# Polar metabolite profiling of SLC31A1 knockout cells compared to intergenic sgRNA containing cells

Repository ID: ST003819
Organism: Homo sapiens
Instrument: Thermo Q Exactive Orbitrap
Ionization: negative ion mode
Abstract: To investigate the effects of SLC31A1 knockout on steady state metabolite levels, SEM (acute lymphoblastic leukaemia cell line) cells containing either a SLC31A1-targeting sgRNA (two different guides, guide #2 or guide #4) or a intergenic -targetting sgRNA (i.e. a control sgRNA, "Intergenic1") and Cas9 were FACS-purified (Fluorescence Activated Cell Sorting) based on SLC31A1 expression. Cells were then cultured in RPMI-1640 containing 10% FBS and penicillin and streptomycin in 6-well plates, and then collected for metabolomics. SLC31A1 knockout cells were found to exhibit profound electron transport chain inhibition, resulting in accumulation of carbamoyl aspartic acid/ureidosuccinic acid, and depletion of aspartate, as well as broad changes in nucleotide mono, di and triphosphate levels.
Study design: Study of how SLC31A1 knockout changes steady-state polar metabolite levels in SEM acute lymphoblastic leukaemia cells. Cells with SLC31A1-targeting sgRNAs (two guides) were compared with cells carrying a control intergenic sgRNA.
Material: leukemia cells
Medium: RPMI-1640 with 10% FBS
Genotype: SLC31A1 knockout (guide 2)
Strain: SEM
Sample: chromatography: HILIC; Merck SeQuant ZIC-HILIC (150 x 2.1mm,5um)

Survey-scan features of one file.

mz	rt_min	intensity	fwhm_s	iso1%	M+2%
310.902	16.07	5.1e5	93	-	-
294.888	16.07	1.2e5	81	-	-
308.953	16.07	9.8e4	24	-	-
138.002	16.09	2.7e5	22	-	-
444.948	16.11	1.1e6	25	16	16
245.954	16.11	4.1e5	24	-	-
141.002	16.17	1.9e5	16	-	-
238.128	16.19	9.2e4	269	-	-
96.977	16.25	3.5e5	35	-	-
351.003	16.27	3.1e5	20	-	-
392.864	16.27	1.2e5	115	-	-
208.935	16.29	3.3e5	87	-	-
353.000	16.29	1.1e5	18	-	-
288.909	16.29	8.5e4	78	-	-
294.179	16.31	1.7e5	274	-	-
293.891	16.31	1.5e5	87	-	-
328.925	16.33	3.8e5	181	18	13
467.141	16.33	2.1e5	87	30	-
214.984	16.35	2.2e5	12	-	-
96.977	16.39	3.4e5	8	-	-
196.979	16.39	1.2e5	83	18	-
293.176	16.41	7.5e5	298	-	-
237.125	16.41	6.3e5	280	-	-
96.977	16.45	3.5e5	16	-	-
283.962	16.47	3.2e5	76	25	-
250.948	16.47	2.4e5	150	-	-
139.007	16.47	1.2e5	58	-	-
286.912	16.49	2.1e5	78	-	-
210.932	16.49	1.4e5	82	-	-
135.030	16.53	7.2e5	27	-	-
233.924	16.57	2.8e5	121	-	-
105.019	16.63	3.9e5	34	-	-
204.989	16.63	8.4e4	21	-	-
96.977	16.73	3.3e5	7	-	-
155.947	16.73	3.0e5	123	-	-
173.958	16.81	6.4e5	123	-	-
135.030	16.83	6.6e5	11	-	-
105.019	16.85	3.3e5	11	-	-
105.019	16.93	3.7e5	14	5	-
231.974	16.93	2.5e5	18	11	11
314.886	16.95	2.1e5	128	-	-
313.931	17.03	1.4e5	91	-	-
261.966	17.03	1.3e5	17	-	-
268.010	17.03	9.8e4	16	20	-
235.954	17.03	9.6e4	92	-	-
135.030	17.05	6.5e5	25	-	-
234.922	17.10	2.1e5	119	-	-
156.944	17.10	2.0e5	121	-	-
94.993	17.12	3.3e5	6	-	-
414.845	17.12	9.6e4	113	30	-
154.960	17.14	1.5e5	120	-	-
236.105	17.16	1.5e5	274	-	-
336.868	17.18	8.5e4	85	-	-
169.098	17.20	1.8e5	289	-	-
94.993	17.22	3.7e5	6	-	-
96.977	17.26	3.4e5	12	-	-
105.019	17.28	3.5e5	21	-	-
180.958	17.38	1.3e5	201	-	-
96.977	17.44	3.2e5	12	-	-
254.919	17.44	1.5e5	107	-	-
135.030	17.50	6.3e5	11	-	-
94.993	17.52	3.9e5	19	-	-
96.977	17.54	3.0e5	7	-	-
172.970	17.56	1.4e5	128	-	-
94.993	17.60	3.9e5	11	-	-
246.930	17.62	1.1e5	73	-	-
105.019	17.66	3.5e5	102	-	-
354.879	17.66	1.0e5	88	-	-
96.977	17.70	2.9e5	23	-	-
244.906	17.70	1.2e5	52	-	-
376.861	17.72	1.1e5	38	-	-
310.878	17.74	1.2e5	25	-	-
350.871	17.76	1.1e5	10	-	-
144.975	17.88	4.2e5	8	-	-
838.063	17.98	3.2e5	28	-	-
188.948	17.98	1.0e5	6	-	-
118.009	17.98	1.0e5	108	-	-
803.407	17.98	8.9e4	11	-	-
144.975	18.00	1.0e6	7	-	-
162.903	18.00	2.1e5	18	-	-
246.898	18.00	1.2e5	21	-	-
802.741	18.02	4.3e5	28	-	-
654.790	18.02	3.2e5	16	-	-
860.053	18.02	2.8e5	16	-	-
122.972	18.02	1.9e5	22	-	-
878.214	18.02	1.5e5	20	-	-
580.813	18.02	1.5e5	18	-	-
168.962	18.02	1.5e5	23	-	-
860.721	18.02	1.3e5	10	-	-
825.063	18.02	1.3e5	7	-	-
416.899	18.04	3.8e5	17	-	-
124.001	18.04	3.3e5	24	-	-
164.978	18.04	2.1e5	20	-	-
767.753	18.04	1.9e5	12	-	-
162.948	18.04	1.1e5	22	-	-
768.087	18.04	1.1e5	10	-	-
102.990	18.04	9.2e4	18	-	-
185.972	18.04	8.9e4	24	-	-
613.802	18.06	6.2e5	17	57	-
844.728	18.06	4.9e5	24	34	-
